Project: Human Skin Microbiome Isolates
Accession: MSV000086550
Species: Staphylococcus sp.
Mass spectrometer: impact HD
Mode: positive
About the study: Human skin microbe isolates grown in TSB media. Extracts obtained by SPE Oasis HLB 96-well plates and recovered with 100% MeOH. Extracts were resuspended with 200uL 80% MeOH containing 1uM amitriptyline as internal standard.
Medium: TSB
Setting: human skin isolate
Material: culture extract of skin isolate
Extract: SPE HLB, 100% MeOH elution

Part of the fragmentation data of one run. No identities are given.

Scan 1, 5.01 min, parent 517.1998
strong (>30%): 517.1993
weak (<5%): 140.0450 184.0528 246.9627

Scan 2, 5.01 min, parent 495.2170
strong (>30%): 105.0058 495.2168
medium (5-30%): 211.0626 439.1523 440.1569 478.2122
weak (<5%): 106.0092 154.9949 195.0662 212.0647 373.1753 374.1830 422.1499 441.1609 479.2148

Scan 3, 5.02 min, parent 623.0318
strong (>30%): 477.9854 540.0038 623.0316
medium (5-30%): 289.9308 331.9445 351.9525 393.9638 413.9715 415.9674 455.9819 457.9785 475.9902 541.0084 558.0145
weak (<5%): 125.9658 269.9226 287.9351 290.9157 373.9543 478.9818

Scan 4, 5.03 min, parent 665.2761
strong (>30%): 517.1993 518.2033
medium (5-30%): 171.0432 519.2039
weak (<5%): 173.0566 283.2521 606.2314 663.3423

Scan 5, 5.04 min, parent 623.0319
strong (>30%): 477.9857 540.0038 558.0158 623.0314
medium (5-30%): 289.9323 331.9447 351.9513 393.9635 413.9703 415.9672 455.9824 457.9802 475.9905 541.0069
weak (<5%): 287.9354 291.9270 373.9568 395.9618 478.9850

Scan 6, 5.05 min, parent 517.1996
strong (>30%): 517.1990
weak (<5%): 184.0527 195.0676 266.0442 339.0892 461.1333 462.1334 515.3380

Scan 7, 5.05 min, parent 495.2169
strong (>30%): 105.0057 493.3109 495.2166
medium (5-30%): 106.0093 211.0620 374.1801 439.1528 440.1580
weak (<5%): 70.0331 138.9983 148.9865 154.9938 171.0437 195.0641 317.1094 327.2780 329.1871 345.1764 373.1767 441.1559 478.2144 479.2180

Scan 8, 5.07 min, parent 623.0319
strong (>30%): 477.9861 540.0045 558.0165 623.0316
medium (5-30%): 331.9463 351.9513 393.9644 413.9717 415.9671 455.9826 457.9802 475.9891 541.0067
weak (<5%): 289.9318 353.9476

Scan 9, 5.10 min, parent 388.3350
strong (>30%): 132.0774 283.2510
medium (5-30%): 114.0641 133.0807 150.0889 284.2538 388.3354
weak (<5%): 70.0318 84.0495 86.0680 88.0454 130.9783 148.9875

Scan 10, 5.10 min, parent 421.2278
strong (>30%): 130.9772 146.9593 148.9906 221.0388 321.1325 419.1771 421.2260
medium (5-30%): 105.0077 120.9405 167.0018 203.0269 205.0219 211.1256 322.1364
weak (<5%): 110.0440 164.9698 192.9422 210.9523 223.0335 247.9173 285.0967 419.3091

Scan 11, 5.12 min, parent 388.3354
strong (>30%): 132.0777 283.2514 284.2545
medium (5-30%): 114.0665 133.0794 150.0900 388.3371
weak (<5%): 70.0336 88.0452 130.9774 148.9875 285.2630

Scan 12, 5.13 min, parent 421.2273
strong (>30%): 130.9762 146.9592 148.9884 321.1341 419.1755 421.2280
medium (5-30%): 105.0056 112.9634 167.0027 172.9316 203.0276 205.0177 210.9497 221.0388 246.9725 285.0993 322.1393 373.9540

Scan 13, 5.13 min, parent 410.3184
strong (>30%): 132.0775 410.3161
medium (5-30%): 133.0804 210.9560 215.1238
weak (<5%): 123.0929

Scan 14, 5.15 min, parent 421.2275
strong (>30%): 130.9769 146.9586 148.9885 167.0006 221.0377 321.1302 421.2263
medium (5-30%): 70.0335 98.9460 105.0446 112.9634 114.1010 136.9071 162.0854 171.0416 228.9630 269.9256 331.9555 393.9656 419.2243

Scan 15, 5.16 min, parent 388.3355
strong (>30%): 132.0782 283.2514
medium (5-30%): 114.0643 150.0892 284.2520 388.3336
weak (<5%): 70.0313 88.0469 133.0794 225.0265 269.2364

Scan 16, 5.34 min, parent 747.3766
strong (>30%): 747.3768
medium (5-30%): 194.9846
weak (<5%): 195.0649 211.0625 315.0948 353.1464 354.1589 371.1626 461.2090 489.2740 490.2831 517.2718 518.2820 520.2968 534.2728 536.2912 537.3004 551.5032 552.5103 568.2822 569.2842 583.2557 584.2598 691.3141 692.3187 730.3730 731.3800 745.4954

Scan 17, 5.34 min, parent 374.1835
strong (>30%): 149.0725 283.2510 358.1717 358.6703 359.1682 365.6836 366.1834 374.1833
medium (5-30%): 121.0402 131.0625 148.9905 284.2580 292.1205 316.1240 328.1453 330.1372 335.6635 342.1522 342.6549 344.1554 344.6513 349.6664 350.1692 350.6712 357.1749 359.6663 366.6805 372.3392

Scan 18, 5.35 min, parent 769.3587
strong (>30%): 769.3610
medium (5-30%): 556.2634 558.2810 574.2695 751.3481 752.3577 753.3624 767.4752
weak (<5%): 171.0392 198.9565 389.1143 437.1853 523.4644 541.2570 543.2601 559.2762 575.2705 590.2725 591.2693 754.3478 755.3685

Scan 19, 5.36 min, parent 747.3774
strong (>30%): 747.3765
medium (5-30%): 194.9850
weak (<5%): 176.9715 195.0654 211.0604 371.1594 461.2054 462.2142 489.2784 517.2800 518.2825 519.2854 534.2798 536.2872 537.3015 538.3022 551.4993 552.5056 568.2879 569.2865 573.4840 583.2560 584.2662 691.3115 692.3194 730.3723 731.3834 745.5011

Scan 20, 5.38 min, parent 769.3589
strong (>30%): 769.3566
medium (5-30%): 198.9566 427.1463 523.4697 558.2827 590.2720 751.3514 752.3536 753.3484 767.4727
weak (<5%): 475.2364 634.2701 754.3475

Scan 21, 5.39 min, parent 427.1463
strong (>30%): 309.2690 427.1471
medium (5-30%): 109.0739 310.2731 324.3180
weak (<5%): 72.9952 81.0396 83.0539 123.0930 135.0904 136.9070 154.9172 171.0410 284.9987 311.2847 424.3391 425.3457

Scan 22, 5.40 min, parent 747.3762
strong (>30%): 194.9850 747.3771
medium (5-30%): 176.9724 311.2838 551.4964 634.2685 730.3732 745.5051
weak (<5%): 312.2821 533.3140 552.5060 573.4811

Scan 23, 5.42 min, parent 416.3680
strong (>30%): 283.2520 297.2678
medium (5-30%): 284.2544 298.2709 416.3674
weak (<5%): 299.2762

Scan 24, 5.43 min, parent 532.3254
strong (>30%): 311.2850
medium (5-30%): 102.0644 312.2883 408.3406 421.2231 532.3256
weak (<5%): 222.0241 229.1387 278.1592 313.2904 404.1959 529.3509

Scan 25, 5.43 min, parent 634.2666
strong (>30%): 311.2844 510.2802 634.2693
medium (5-30%): 204.0132 312.2873 368.3470 369.3468 511.2827 512.2848
weak (<5%): 142.9128 211.1267 313.2929 449.1821 467.1918 541.2307

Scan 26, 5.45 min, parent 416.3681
strong (>30%): 283.2512 297.2679
medium (5-30%): 284.2547 298.2716 416.3679
weak (<5%): 299.2738

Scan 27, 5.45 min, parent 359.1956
strong (>30%): 138.9974 153.0138 162.0830 195.0656
medium (5-30%): 105.0424 133.0775 134.0802 140.0007 144.0721 147.0563 161.0750 163.0896 167.0334 179.0341 180.0409 193.0496 196.0662 340.3495 343.1633
weak (<5%): 109.0375 140.9938 146.0498 153.0539 167.0661 177.0549 181.0464 194.0524 197.0621

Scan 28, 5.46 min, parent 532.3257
strong (>30%): 311.2844 312.2885
medium (5-30%): 102.0632 408.3347 530.2965 532.3240
weak (<5%): 142.0601 171.0465 194.9830 229.1375 313.2897 341.3018 421.2242 437.1909 453.7914 529.3443 530.3499

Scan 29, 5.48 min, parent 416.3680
strong (>30%): 283.2509 297.2675
medium (5-30%): 284.2560 298.2709 416.3667

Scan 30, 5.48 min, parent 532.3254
strong (>30%): 311.2846
medium (5-30%): 102.0628 312.2874 408.3362 532.3261
weak (<5%): 146.9485 233.0658 313.2949 421.2285 437.1869 529.3752

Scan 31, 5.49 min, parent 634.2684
strong (>30%): 311.2839 510.2806
medium (5-30%): 142.9154 204.0123 312.2878 313.2920 368.3465 369.3485 511.2833 634.2651
weak (<5%): 512.2787

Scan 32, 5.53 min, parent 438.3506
strong (>30%): 395.1590 438.3508
medium (5-30%): 132.0778 396.1617
weak (<5%): 133.0809 340.3152 397.1630 413.1708

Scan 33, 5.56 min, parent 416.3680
strong (>30%): 132.0774 311.2843 312.2881
medium (5-30%): 114.0638 133.0814 150.0902 416.3672
weak (<5%): 88.0447 283.2511 297.2715 313.2914

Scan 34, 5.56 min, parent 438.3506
strong (>30%): 132.0772 395.1590 438.3498
medium (5-30%): 133.0806 396.1617 397.1614 413.1679
weak (<5%): 114.0635 398.2392

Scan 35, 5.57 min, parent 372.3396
strong (>30%): 138.9969 195.0658 311.2858
medium (5-30%): 86.0288 88.0462 106.0575 119.0600 131.0615 133.0777 140.0025 143.0614 145.0778 149.0734 153.0149 159.0961 160.0665 161.0738 162.0819 167.0316 177.0718 178.0784 179.0870 181.0483 191.0870 193.0493 196.0688 312.2861 372.3386

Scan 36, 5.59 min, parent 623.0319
strong (>30%): 477.9852 540.0042 558.0149 623.0321
medium (5-30%): 289.9315 331.9447 351.9525 393.9631 413.9710 415.9669 455.9825 457.9795 475.9909 541.0065 620.4440
weak (<5%): 269.9242 353.9480 619.4374

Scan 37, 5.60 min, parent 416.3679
strong (>30%): 132.0776 311.2847
medium (5-30%): 114.0648 133.0813 312.2883 416.3673
weak (<5%): 88.0452 150.0901 297.2698 313.2901

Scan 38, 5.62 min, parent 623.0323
strong (>30%): 477.9855 540.0035 558.0154 623.0314
medium (5-30%): 289.9322 331.9450 351.9507 393.9637 413.9710 415.9674 455.9830 475.9905 541.0061 619.4387 620.4429
weak (<5%): 457.9771

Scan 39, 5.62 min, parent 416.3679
strong (>30%): 132.0776 311.2842
medium (5-30%): 114.0646 133.0814 150.0900 312.2875 416.3666
weak (<5%): 70.0322 88.0457 97.0721 297.2679

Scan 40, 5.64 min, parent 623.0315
strong (>30%): 477.9847 540.0041 558.0144 623.0321
medium (5-30%): 289.9321 331.9453 351.9532 393.9641 413.9699 415.9677 455.9832 457.9811 475.9899 541.0073 620.4462
weak (<5%): 353.9463 619.4383

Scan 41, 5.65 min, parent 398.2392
strong (>30%): 398.2390
medium (5-30%): 152.0404 171.0913 283.2547 297.2731

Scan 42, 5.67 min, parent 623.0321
strong (>30%): 477.9846 540.0042 623.0317
medium (5-30%): 289.9303 331.9444 351.9508 393.9641 413.9707 415.9664 455.9827 457.9787 475.9888 541.0060 558.0148
weak (<5%): 287.9358 290.9157 291.9265 353.9467 373.9574

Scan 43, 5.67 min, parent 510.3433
strong (>30%): 234.0521 311.2838
medium (5-30%): 235.0586 256.2470 283.2480 312.2877 327.1300
weak (<5%): 70.0299 164.1096 252.0623 300.1931

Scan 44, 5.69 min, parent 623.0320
strong (>30%): 477.9858 540.0033 558.0151 623.0312
medium (5-30%): 289.9312 331.9446 351.9509 393.9635 413.9711 415.9655 455.9829 457.9787 475.9897 541.0063
weak (<5%): 269.9245 290.9158 353.9456 395.9595

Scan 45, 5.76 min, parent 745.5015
strong (>30%): 194.9847
medium (5-30%): 551.5019 552.5065 745.5027
weak (<5%): 137.1109 195.9871 573.4836 574.4871

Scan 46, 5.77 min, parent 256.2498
strong (>30%): 256.2497
medium (5-30%): 88.0453 102.0633 116.0812
weak (<5%): 69.0367 74.0270 95.0587 97.0750 130.0976 144.1150 158.1334 172.1480 254.1328

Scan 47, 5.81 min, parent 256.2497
strong (>30%): 256.2504
medium (5-30%): 88.0469 102.0632
weak (<5%): 74.0256 100.0465 116.0816 121.0749 130.0966 144.1123 158.1336 172.1495

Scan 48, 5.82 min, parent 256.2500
strong (>30%): 256.2492
medium (5-30%): 88.0469 102.0635 116.0799
weak (<5%): 74.0281 97.0719 98.0542 107.0581 109.0745 130.0986 144.1124 183.0345 186.1661 212.2202 214.2007

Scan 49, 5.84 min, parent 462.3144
strong (>30%): 462.3151
medium (5-30%): 350.1849
weak (<5%): 225.0281 228.9621 333.1639 351.1902 352.1981 353.2066

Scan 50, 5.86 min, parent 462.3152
strong (>30%): 462.3149
medium (5-30%): 350.1854
weak (<5%): 220.0412 223.0489 225.0357 333.1621 351.1852 352.1995

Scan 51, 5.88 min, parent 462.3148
strong (>30%): 462.3147
medium (5-30%): 350.1863
weak (<5%): 223.0475 225.0308 238.0538 351.1884 352.2001 381.2941 459.3500
